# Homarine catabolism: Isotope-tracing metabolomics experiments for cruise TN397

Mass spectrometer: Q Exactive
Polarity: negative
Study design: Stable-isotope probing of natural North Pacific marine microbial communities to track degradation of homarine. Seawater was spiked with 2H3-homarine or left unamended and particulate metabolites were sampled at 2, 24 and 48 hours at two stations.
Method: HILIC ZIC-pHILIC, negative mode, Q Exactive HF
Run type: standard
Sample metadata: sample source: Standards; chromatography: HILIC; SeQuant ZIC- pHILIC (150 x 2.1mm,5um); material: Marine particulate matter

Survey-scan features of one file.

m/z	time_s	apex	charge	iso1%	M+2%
171.0058	772	7.6e5	-	-	-
85.0284	773	1.1e6	1	5	-
341.1092	781	1.1e6	1	14	5
83.0239	782	1.1e6	-	-	-
606.0749	785	5.6e5	-	-	-
167.9965	786	1.2e6	-	-	-
107.0352	805	1.3e6	-	-	-
91.0290	806	8.1e5	-	-	-
61.9871	809	1.7e6	-	-	-
91.0290	813	8.9e5	-	-	-
243.0181	815	8.8e5	1	9	7
83.0239	816	1.3e6	-	-	-
92.0243	816	5.8e5	-	-	-
83.0239	824	1.2e6	-	-	-
61.9871	835	1.6e6	-	-	-
80.9640	837	7.3e5	-	-	-
91.0290	839	8.8e5	-	-	-
132.0558	839	7.4e5	-	-	-
107.0355	842	9.7e5	-	-	-
565.0482	842	5.8e5	1	20	-
186.9468	861	5.1e6	1	3	31
150.9699	861	1.6e6	1	4	4
80.9640	862	7.3e5	-	-	-
83.0239	865	2.0e6	-	-	-
132.0558	865	1.1e6	-	-	-
80.9640	868	1.0e6	-	-	-
61.9871	874	1.6e6	-	-	-
122.0350	888	5.8e5	-	-	-
138.9698	898	3.1e6	1	2	6
96.9590	901	6.1e6	-	-	-
132.0558	905	1.1e6	-	-	-
81.0447	909	7.4e5	-	-	-
122.0350	911	5.6e5	1	6	-
61.9871	912	1.6e6	-	-	-
80.9640	916	1.1e6	-	-	-
65.0133	929	1.9e6	-	-	-
68.0130	929	1.1e6	-	-	-
132.0558	933	1.2e6	-	-	-
61.0006	934	6.3e5	-	-	-
90.0086	941	6.1e5	-	-	-
82.0287	942	8.2e5	1	6	-
81.0447	942	7.3e5	-	-	-
61.9871	951	1.5e6	-	-	-
109.0397	952	3.1e6	-	-	-
91.0291	952	2.1e6	-	-	-
105.0447	952	7.2e5	-	-	-
123.0554	952	6.3e5	-	-	-
81.0447	953	9.3e5	-	-	-
76.9869	954	7.1e5	-	-	-
83.0239	961	3.6e6	-	-	-
107.0353	961	3.1e6	-	-	-
92.0243	961	1.6e6	-	-	-
136.0507	961	1.1e6	-	-	-
82.0287	961	9.3e5	1	6	-
163.0618	961	7.2e5	-	-	-
121.0510	961	6.3e5	-	-	-
130.0401	961	6.2e5	-	-	-
110.0349	961	6.0e5	-	-	-
132.0558	962	1.5e6	-	-	-
105.0448	962	8.3e5	-	-	-
61.9871	964	1.6e6	-	-	-
133.0510	970	5.8e5	-	-	-
106.0400	975	1.1e7	1	6	-
132.0558	975	1.7e6	-	-	-
61.9871	975	1.5e6	-	-	-
148.0508	975	9.6e5	-	-	-
122.0350	975	9.1e5	-	-	-
93.0083	975	6.9e5	-	-	-
157.0512	975	5.6e5	-	-	-
65.0133	976	2.3e6	-	-	-
145.0511	976	1.2e6	-	-	-
131.0354	976	9.7e5	-	-	-
82.0287	976	9.6e5	-	-	-
120.0557	976	8.2e5	-	-	-
90.0087	976	7.4e5	-	-	-
134.0351	976	6.6e5	-	-	-
118.0400	976	5.7e5	1	9	-
116.9275	981	1.3e6	-	-	-
80.9640	984	8.7e5	-	-	-
82.0287	986	6.9e5	-	-	-
82.0399	988	9.4e5	-	-	-
66.0085	988	8.9e5	-	-	-
97.0396	988	5.6e5	-	-	-
61.9871	989	1.5e6	-	-	-
105.0447	989	7.7e5	-	-	-
132.9834	993	5.7e5	-	-	-
80.9640	995	8.5e5	-	-	-
61.9871	999	1.4e6	-	-	-
80.9640	1002	8.2e5	-	-	-
105.0447	1003	7.9e5	-	-	-
68.0130	1004	1.5e6	-	-	-
76.9869	1004	9.4e5	-	-	-
95.0240	1004	7.2e5	-	-	-
73.0158	1004	5.5e5	-	-	-
82.0287	1005	8.8e5	-	-	-
122.0350	1006	8.1e5	-	-	-
120.0557	1006	7.5e5	1	8	-
105.0448	1006	7.1e5	-	-	-
118.0400	1006	5.7e5	-	-	-
90.0087	1008	7.1e5	-	-	-
